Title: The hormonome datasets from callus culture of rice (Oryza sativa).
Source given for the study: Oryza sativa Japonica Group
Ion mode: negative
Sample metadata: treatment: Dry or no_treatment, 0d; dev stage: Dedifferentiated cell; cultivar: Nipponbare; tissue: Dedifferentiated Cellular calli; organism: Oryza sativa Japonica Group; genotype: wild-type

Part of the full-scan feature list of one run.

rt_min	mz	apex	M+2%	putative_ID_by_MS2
6.06	290.987	2.0e3	-
6.06	291.009	1.1e3	-
6.08	291.109	1.4e5	-
6.09	289.051	4.1e4	-
6.09	291.135	6.0e4	-
6.11	289.076	1.1e5	-
6.12	291.091	1.5e5	-
6.18	289.166	3.9e6	-
6.18	291.172	6.5e4	-
6.19	291.182	2.7e5	-
6.22	289.149	2.8e5	-
6.24	291.154	2.7e3	-
6.27	290.988	2.2e3	-
6.29	289.182	4.0e3	-
6.31	289.140	2.4e3	-
6.31	289.026	1.7e3	-
6.32	291.164	6.4e4	-
6.35	291.063	1.8e4	-
6.35	291.117	7.0e3	-
6.36	289.113	5.4e5	-
6.38	289.076	1.1e5	-
6.40	291.181	2.4e5	-
6.42	291.127	3.5e3	-
6.44	291.055	2.6e4	-
6.45	289.139	4.0e3	-
6.46	291.108	1.1e5	-
6.47	291.091	7.9e5	-
6.47	289.166	1.5e6	-
6.49	289.130	3.5e5	-
6.50	291.135	1.5e4	-
6.51	289.087	8.5e4	-
6.54	289.187	2.8e3	-
6.55	289.104	1.6e4	-
6.56	291.161	1.4e3	-
6.57	291.047	9.3e3	-
6.58	291.035	2.3e3	-
6.58	289.051	1.8e5	-
6.63	291.160	1.5e3	-
6.64	289.093	1.1e5	-
6.68	291.135	7.0e3	-
6.68	289.130	3.0e5	-
6.71	289.140	3.9e3	-
6.72	291.055	2.2e4	-
6.74	291.063	2.0e4	-
6.78	291.182	2.2e5	-
6.80	289.059	2.1e3	-
6.85	289.112	9.3e4	-
6.87	291.096	5.2e5	-
6.91	289.083	3.3e7	-
6.91	291.089	5.4e5	-
6.94	291.055	5.0e4	-
6.96	291.162	1.3e3	-
6.98	289.112	1.3e4	-
7.02	291.181	3.6e5	-
7.02	289.166	1.1e6	-
7.04	291.047	2.3e3	-
7.06	291.136	1.3e4	-
7.07	291.109	6.9e4	-
7.10	289.140	1.9e3	-
7.12	290.988	2.3e3	-
7.14	291.099	1.1e5	-
7.16	289.143	2.5e3	-
7.17	291.091	1.2e5	-
7.18	289.076	1.8e5	-
7.19	289.083	8.1e5	-
7.21	291.055	1.1e5	-
7.22	289.051	2.8e4	-
7.22	291.145	2.1e5	-
7.25	291.171	2.5e4	-
7.26	289.166	1.4e6	-
7.29	291.099	1.5e5	-
7.31	289.103	9.8e3	-
7.32	291.012	6.6e3	-
7.34	291.064	2.5e3	-
7.36	289.149	6.3e4	-
7.39	289.093	4.9e4	-
7.39	289.121	2.8e4	-
7.39	291.127	4.0e3	-
7.40	291.073	2.5e3	-
7.44	288.992	2.6e4	-
7.47	291.135	8.5e4	-
7.47	289.130	4.2e6	-
7.48	291.145	4.7e5	-
7.52	137.061	6.1e3	-
7.53	137.097	1.3e3	-
7.54	137.049	5.5e3	-
7.54	137.052	4.6e3	-
7.54	137.044	2.6e3	-
7.56	136.991	2.8e3	-
7.56	137.036	2.7e3	-
7.56	141.056	2.1e4	-
7.56	141.050	3.2e3	-
7.57	141.092	1.2e4	-
7.60	140.986	3.0e4	-
7.60	137.061	4.1e3	-
7.61	141.031	4.0e3	-
7.63	137.004	1.7e3	-
7.63	140.986	3.0e4	-
7.66	137.020	5.7e3	-
7.68	137.036	2.5e3	-
7.71	141.046	5.9e2	-
7.72	136.999	1.7e3	-
7.74	137.072	5.3e2	-
7.74	141.050	4.9e3	-
7.76	140.986	3.0e4	-
7.77	137.036	2.7e3	-
7.83	136.991	2.4e3	-
7.84	141.017	3.2e4	-
7.85	137.019	6.6e2	-
7.85	137.036	2.8e3	-
7.90	137.061	4.5e3	-
7.90	141.050	1.5e4	-
7.95	136.974	1.1e3	-
7.96	140.986	3.1e4	-
7.99	141.044	4.1e3	-
7.99	141.039	7.5e2	-
8.00	137.061	5.2e3	-
8.00	137.036	3.2e3	-
8.02	141.050	5.3e5	-
8.07	141.042	6.5e2	-
8.08	141.031	2.9e3	-
8.10	140.986	9.0e3	-
8.12	137.024	1.4e5	-
8.16	141.031	3.2e3	-
8.19	140.986	2.5e4	-
8.22	141.002	6.1e2	-
8.26	137.097	2.0e3	-
8.27	141.038	5.7e3	-
8.30	141.031	3.1e3	-
8.30	137.061	2.9e3	-
8.30	137.044	8.1e2	-
8.31	141.092	1.5e4	-
8.31	141.056	1.2e4	-
8.32	140.986	2.1e4	-
8.32	141.031	3.7e3	-
8.37	141.056	2.4e4	-
8.43	140.986	2.0e4	-
8.46	140.986	1.9e4	-
8.48	137.050	1.1e3	-
8.48	137.052	7.6e2	-
8.53	141.002	2.4e3	-
8.57	141.056	1.1e4	-
8.58	137.061	3.6e3	-
8.58	137.097	9.7e2	-
8.59	141.050	4.3e3	-
8.63	141.092	1.5e4	-
8.65	140.986	2.9e4	-
8.65	141.019	1.3e4	-
8.67	141.050	4.0e3	-
8.68	137.097	6.4e2	-
8.69	137.036	2.9e3	-
8.69	141.056	9.8e3	-
8.69	141.075	5.2e3	-
8.73	347.136	2.3e5	-
8.75	349.151	3.1e5	-
8.76	349.115	1.5e6	-
8.78	347.208	3.9e4	-
8.81	349.187	2.1e7	-
8.85	347.089	3.2e5	-
8.90	349.097	1.6e4	-
8.90	347.117	5.2e3	-
8.90	347.066	3.8e3	-
8.92	349.178	2.5e4	-
8.93	347.172	9.7e5	-
8.94	349.206	8.7e3	-
8.96	348.970	2.3e3	-
8.98	347.038	2.0e3	-
9.02	346.995	8.8e4	-
9.03	347.191	1.1e5	-
9.03	347.126	4.1e4	-
9.03	349.187	4.1e6	-
9.04	347.154	2.0e4	-
9.05	349.164	1.8e6	-
9.07	347.115	3.7e3	-
9.07	347.038	1.7e3	-
9.08	349.152	4.8e5	-
9.09	347.080	1.9e3	-
9.10	347.163	8.6e3	-
9.14	349.141	3.4e4	-
9.14	347.135	9.9e5	-
9.18	349.051	2.1e3	-
9.19	347.154	4.6e3	-
9.19	347.227	2.3e3	-
9.20	349.095	1.6e4	-
9.22	347.190	2.6e4	-
9.22	347.064	3.9e3	-
9.33	347.145	3.6e4	-
9.34	349.224	2.0e4	-
9.37	349.151	4.4e5	-
9.40	349.133	2.3e4	-
9.40	347.126	6.6e5	-
9.41	349.177	9.8e3	-
9.41	347.171	3.8e5	-
9.44	349.141	2.8e4	-
9.45	349.187	1.1e5	-
9.45	347.135	8.4e5	-
9.45	349.115	3.4e4	-
9.47	349.088	7.6e3	-
9.49	347.091	5.7e3	-
9.54	179.046	1.6e3	-
9.59	174.049	1.0e3	-
9.60	179.083	3.8e4	-
9.64	179.088	2.6e4	-
9.68	174.049	1.4e3	-
9.69	174.122	7.9e2	-
9.70	174.092	1.4e3	-
9.71	179.119	2.3e3	-
9.72	179.014	1.7e4	-
9.80	178.994	3.4e3	-
9.84	174.085	1.2e5	-
9.88	179.054	1.5e4	-
9.89	174.122	7.0e3	-
9.92	174.097	1.7e3	-
10.02	174.020	1.8e3	-
10.02	179.108	1.8e3	-
10.03	178.999	3.3e3	-
10.04	174.049	1.2e3	-
10.09	179.035	1.4e5	-
10.11	179.048	1.0e5	-
10.14	174.041	2.7e3	-
10.14	174.102	7.9e2	-
10.21	174.068	1.7e3	-
10.21	179.002	4.5e4	-
10.26	179.010	9.6e3	-
10.29	179.119	4.6e3	-
10.32	178.978	1.5e4	-
10.32	179.083	3.9e3	-
10.33	174.097	3.0e3	-
10.41	174.049	1.5e3	-
10.42	174.122	4.1e3	-
10.45	179.072	3.3e4	-
10.52	174.020	1.7e3	-
10.54	174.049	1.1e3	-
10.63	179.088	4.5e5	-
10.65	174.078	7.3e2	-
10.75	174.056	2.8e4	-	C10H8NO2-
10.75	179.056	5.2e3	-
10.80	179.119	8.2e2	-
10.80	179.065	5.8e2	-
10.81	179.108	1.6e3	-
10.81	179.075	1.0e3	-
10.83	174.077	1.3e3	-
10.83	179.083	3.7e3	-
10.86	178.978	1.2e4	-
10.87	179.014	1.2e4	-
11.02	174.110	1.9e3	-
11.02	179.071	3.6e5	-
11.05	179.082	3.6e3	-
11.05	174.122	2.7e4	-
11.08	179.061	1.5e3	-
11.09	174.096	1.0e3	-
11.10	178.978	1.5e4	-
11.12	179.083	3.0e3	-
11.13	179.014	1.3e4	-
11.16	174.078	5.5e3	-
11.18	178.994	3.5e3	-
11.19	179.062	1.5e3	-
11.22	174.049	1.4e3	-
11.22	179.071	3.4e5	-
11.25	179.108	1.6e3	-
11.26	179.087	7.5e2	-
11.32	174.122	1.7e4	-
11.34	178.999	3.7e3	-
11.35	179.027	2.5e3	-
11.38	174.077	1.2e3	-
11.40	179.035	1.1e6	-
11.54	269.103	4.7e4	-
11.55	263.112	1.0e5	-
11.60	263.077	5.9e4	-
11.65	269.005	1.2e3	-
11.68	269.159	3.5e3	-
11.68	263.125	4.4e3	-
11.68	263.035	1.7e3	-
11.69	263.059	4.2e3	-
11.70	263.104	8.6e3	-
11.70	263.069	1.7e3	-
11.71	269.123	6.7e3	-
11.76	269.115	1.0e4	-
11.76	262.993	1.9e3	-
11.78	263.035	1.2e3	-
11.83	263.150	2.2e5	-
11.85	263.041	1.3e3	-
11.87	263.129	2.2e3	-
11.88	269.151	3.7e3	-
11.89	263.041	1.1e3	-
11.90	269.249	1.2e3	-
11.94	269.159	1.6e3	-
11.97	269.150	3.2e3	-
11.99	263.125	4.6e3	-
12.02	269.140	3.1e5	-
12.02	262.993	1.9e3	-
12.03	263.041	1.3e3	-
12.05	263.140	1.3e3	-
12.05	263.069	1.3e3	-
12.06	269.151	5.0e3	-
12.06	269.167	6.0e3	-
12.08	263.035	2.1e3	-
12.08	269.067	1.0e4	-
12.08	269.159	1.5e3	-
12.09	269.249	2.0e3	-
12.13	269.212	6.9e3	-
12.14	269.094	3.7e3	-
12.14	263.129	6.7e4	-
12.18	263.140	1.2e4	-
12.19	263.092	2.3e4	-
12.20	269.103	2.1e5	-
12.22	262.976	2.1e3	-
12.27	269.176	1.4e4	-
12.28	263.069	1.8e3	-
12.32	263.150	7.9e6	-
12.41	269.093	3.6e4	-
12.42	263.056	2.4e3	-
12.42	269.159	1.4e5	-
12.45	263.104	6.4e3	-
12.46	269.060	4.6e3	-
12.47	263.069	1.8e3	-
12.47	263.140	2.9e3	-
12.51	269.151	1.1e4	-
12.54	269.006	2.2e3	-
12.54	269.082	1.9e3	-
12.57	269.115	1.7e3	-
12.61	263.092	8.8e4	-
12.61	269.115	1.2e3	-
12.64	269.070	3.0e3	-
12.65	269.123	2.2e3	-
12.67	262.993	1.7e3	-
12.68	263.114	5.6e3	-
12.69	263.069	9.4e3	-
12.71	269.060	2.9e3	-
12.72	269.249	1.5e3	-
12.73	263.104	3.3e3	-
12.75	269.116	1.5e3	-
12.76	262.976	1.3e3	-
12.77	263.165	1.0e3	-
12.78	269.151	5.7e4	-
12.80	263.150	1.3e5	-
12.84	263.041	1.2e3	-
12.88	263.129	4.1e4	-
12.88	269.124	4.3e3	-
12.92	263.176	2.3e3	-
12.92	269.176	6.4e4	-
12.94	269.060	2.0e4	-
12.95	263.077	8.7e5	-
12.99	263.150	1.3e5	-
13.02	269.140	2.4e5	-
13.03	263.050	9.0e2	-
13.04	263.105	5.1e3	-
13.07	269.166	8.5e5	-
13.09	263.085	1.0e5	-
13.12	269.175	8.6e4	-
13.12	263.129	1.1e5	-
13.15	263.150	5.1e4	-
13.17	269.025	1.3e3	-
13.19	263.025	4.1e3	-
13.19	263.069	1.2e3	-
13.20	269.140	4.3e5	-
13.22	263.041	1.7e3	-
13.24	263.105	6.0e3	-
13.25	269.059	1.8e3	-
13.29	268.999	5.6e4	-
13.30	263.042	1.3e3	-
13.31	263.035	1.7e3	-
13.32	269.249	2.0e3	-
13.35	269.123	1.6e4	-
13.37	263.042	1.4e3	-
13.38	262.976	1.3e3	-
13.38	269.176	5.0e4	-
13.39	263.085	4.1e3	-
13.41	262.993	1.4e3	-
13.43	269.103	6.0e4	-
13.43	263.069	3.1e3	-
13.45	269.006	1.1e3	-
13.48	263.035	1.3e3	-
13.48	263.140	2.6e3	-
13.49	269.249	1.4e3	-
13.52	263.069	1.1e3	-
13.54	268.999	2.3e4	-
13.56	269.249	1.7e3	-
13.58	263.114	9.7e3	-
13.62	269.159	5.7e3	-
13.65	263.165	1.3e3	-
13.66	269.176	5.5e4	-
13.67	263.069	2.4e3	-
13.67	263.041	1.5e3	-
13.72	262.988	9.8e3	-
13.72	263.060	6.9e3	-
13.72	269.123	5.6e3	-
13.74	269.067	1.4e3	-
13.77	269.103	3.4e5	-
13.78	263.096	5.6e4	-
13.81	269.006	1.5e3	-
13.83	263.035	7.0e2	-
13.84	263.140	2.9e3	-
13.85	263.041	1.6e3	-
13.87	269.082	8.7e3	-
13.89	269.176	4.3e4	-
13.93	263.085	4.1e3	-
13.93	269.006	1.1e3	-
13.94	263.076	2.9e4	-
13.94	269.123	5.1e3	-
